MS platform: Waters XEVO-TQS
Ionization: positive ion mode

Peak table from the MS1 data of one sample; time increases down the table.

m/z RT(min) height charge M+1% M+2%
235.891 5.05 2.9e7 - - -
233.906 5.05 2.8e7 - - -
235.699 5.05 2.8e7 - - -
236.083 5.05 2.8e7 - - -
236.211 5.05 2.6e7 - - -
235.763 5.05 2.5e7 - - -
236.019 5.05 2.5e7 - - -
233.714 5.05 2.5e7 - - -
236.275 5.05 2.4e7 - - -
236.339 5.05 1.9e7 - - -
235.507 5.05 1.7e7 - - -
236.467 5.05 1.3e7 - - -
236.531 5.05 1.1e7 - - -
234.482 5.05 7.2e6 - - -
237.620 5.05 6.3e6 - - -
99.615 5.05 5.8e6 - - -
237.428 5.05 5.6e6 - - -
148.223 5.05 5.0e6 - - -
236.723 5.05 4.7e6 - - -
236.979 5.05 4.7e6 - - -
236.851 5.05 4.6e6 - - -
238.388 5.05 4.2e6 - - -
99.551 5.05 4.1e6 - - -
267.204 5.05 3.9e6 - - -
222.379 5.05 3.8e6 - - -
88.279 5.05 3.8e6 - - -
308.889 5.05 3.7e6 - - -
267.140 5.05 3.7e6 - - -
326.754 5.05 3.6e6 - - -
234.738 5.05 3.6e6 - - -
251.515 5.05 3.4e6 - - -
199.326 5.05 2.8e6 - - -
237.940 5.08 7.9e6 - - -
324.833 5.08 6.0e6 - - -
508.914 5.08 5.8e6 - - -
464.480 5.08 5.7e6 - - -
325.217 5.08 5.0e6 - - -
463.967 5.08 5.0e6 - - -
464.288 5.08 4.9e6 - - -
323.232 5.08 3.6e6 - - -
148.287 5.08 2.6e6 - - -
235.827 5.11 2.8e7 - - -
236.403 5.11 1.5e7 - - -
235.378 5.11 1.1e7 - - -
238.004 5.11 8.0e6 - - -
237.876 5.11 7.0e6 - - -
237.492 5.11 6.0e6 - - -
237.107 5.11 5.7e6 - - -
237.364 5.11 5.7e6 - - -
73.677 5.11 5.2e6 - - -
237.043 5.11 4.9e6 - - -
233.329 5.11 4.5e6 - - -
239.093 5.11 4.5e6 - - -
250.747 5.11 4.3e6 - - -
181.716 5.11 4.0e6 - - -
239.028 5.11 3.7e6 - - -
118.124 5.11 3.6e6 - - -
251.323 5.11 3.5e6 - - -
114.025 5.11 3.5e6 - - -
267.460 5.11 3.4e6 - - -
267.268 5.11 3.1e6 - - -
233.649 5.15 2.2e7 - - -
233.457 5.15 1.5e7 - - -
508.145 5.15 9.8e6 - - -
508.273 5.15 8.7e6 - - -
508.209 5.15 8.6e6 - - -
507.889 5.15 8.0e6 - - -
508.081 5.15 8.0e6 - - -
508.337 5.15 7.8e6 - - -
507.953 5.15 7.4e6 - - -
238.196 5.15 7.2e6 - - -
508.017 5.15 6.5e6 - - -
508.465 5.15 6.3e6 - - -
177.617 5.15 6.2e6 - - -
508.593 5.15 6.1e6 - - -
508.785 5.15 5.9e6 - - -
323.296 5.15 4.1e6 - - -
251.259 5.15 4.0e6 - - -
322.784 5.15 3.8e6 - - -
267.332 5.15 3.7e6 - - -
180.051 5.15 3.5e6 - - -
88.344 5.15 3.3e6 - - -
236.147 5.18 2.6e7 - - -
235.635 5.18 2.1e7 - - -
178.257 5.18 7.9e6 - - -
508.401 5.18 6.5e6 - - -
236.915 5.18 5.3e6 - - -
193.819 5.18 4.4e6 - - -
195.292 5.18 4.0e6 - - -
170.765 5.18 3.8e6 - - -
180.371 5.18 3.4e6 - - -
327.266 5.18 3.3e6 - - -
552.066 5.22 1.4e7 - - -
552.130 5.22 1.4e7 - - -
552.386 5.22 1.3e7 - - -
552.194 5.22 1.3e7 - - -
552.258 5.22 1.3e7 - - -
552.002 5.22 1.2e7 - - -
552.322 5.22 1.2e7 - - -
551.938 5.22 1.2e7 - - -
552.450 5.22 1.1e7 - - -
552.514 5.22 1.1e7 - - -
552.578 5.22 1.0e7 - - -
552.642 5.22 1.0e7 - - -
552.834 5.22 9.9e6 - - -
552.706 5.22 9.4e6 - - -
552.962 5.22 8.6e6 - - -
553.026 5.22 8.4e6 - - -
552.770 5.22 8.3e6 - - -
552.898 5.22 8.2e6 - - -
551.810 5.22 7.9e6 - - -
553.090 5.22 7.3e6 - - -
323.040 5.22 6.0e6 - - -
324.961 5.22 5.8e6 - - -
147.775 5.22 5.5e6 - - -
177.681 5.22 5.2e6 - - -
325.281 5.22 4.8e6 - - -
324.897 5.22 4.6e6 - - -
251.387 5.22 4.4e6 - - -
199.070 5.22 4.0e6 - - -
308.953 5.22 3.9e6 - - -
324.513 5.22 3.9e6 - - -
194.587 5.22 3.7e6 - - -
233.778 5.25 2.4e7 - - -
551.874 5.25 1.1e7 - - -
213.926 5.25 6.1e6 - - -
214.247 5.25 5.7e6 - - -
214.054 5.25 5.0e6 - - -
292.625 5.25 4.9e6 - - -
118.252 5.25 4.7e6 - - -
322.976 5.25 4.2e6 - - -
596.306 5.28 1.9e7 - - -
596.434 5.28 1.8e7 - - -
596.050 5.28 1.7e7 - - -
596.114 5.28 1.7e7 - - -
596.370 5.28 1.6e7 - - -
596.498 5.28 1.6e7 - - -
596.178 5.28 1.5e7 - - -
595.986 5.28 1.5e7 - - -
595.922 5.28 1.4e7 - - -
596.882 5.28 1.3e7 - - -
596.626 5.28 1.2e7 - - -
596.818 5.28 1.1e7 - - -
596.946 5.28 1.1e7 - - -
597.011 5.28 1.1e7 - - -
597.075 5.28 1.0e7 - - -
596.754 5.28 9.5e6 - - -
236.595 5.28 7.7e6 - - -
238.132 5.28 7.0e6 - - -
194.011 5.28 6.3e6 - - -
597.331 5.28 6.0e6 - - -
194.203 5.28 4.7e6 - - -
195.164 5.28 4.3e6 - - -
311.066 5.28 4.1e6 - - -
311.002 5.28 3.9e6 - - -
640.354 5.32 2.4e7 - - -
640.034 5.32 2.3e7 - - -
640.482 5.32 2.2e7 - - -
640.418 5.32 2.2e7 - - -
640.162 5.32 2.2e7 - - -
640.226 5.32 2.2e7 - - -
640.098 5.32 2.2e7 - - -
640.738 5.32 2.1e7 - - -
640.930 5.32 2.1e7 - - -
639.970 5.32 2.0e7 - - -
640.290 5.32 2.0e7 - - -
640.610 5.32 1.9e7 - - -
640.546 5.32 1.9e7 - - -
640.802 5.32 1.8e7 - - -
641.058 5.32 1.7e7 - - -
640.866 5.32 1.6e7 - - -
640.994 5.32 1.5e7 - - -
596.242 5.32 1.5e7 - - -
641.122 5.32 1.4e7 - - -
639.842 5.32 1.4e7 - - -
596.562 5.32 1.3e7 - - -
641.314 5.32 1.2e7 - - -
280.651 5.32 8.8e6 - - -
237.556 5.32 7.6e6 - - -
597.139 5.32 7.2e6 - - -
181.972 5.32 6.6e6 - - -
193.691 5.32 4.1e6 - - -
684.465 5.35 3.3e7 - - -
684.209 5.35 3.2e7 - - -
684.401 5.35 2.9e7 - - -
684.081 5.35 2.8e7 - - -
684.145 5.35 2.7e7 - - -
685.041 5.35 2.5e7 - - -
684.593 5.35 2.4e7 - - -
684.849 5.35 2.4e7 - - -
683.953 5.35 2.3e7 - - -
684.657 5.35 2.1e7 - - -
683.889 5.35 1.9e7 - - -
684.913 5.35 1.7e7 - - -
235.442 5.35 1.3e7 - - -
294.546 5.35 1.3e7 - - -
210.532 5.35 9.0e6 - - -
296.083 5.35 7.7e6 - - -
280.971 5.35 7.1e6 - - -
281.291 5.35 5.4e6 - - -
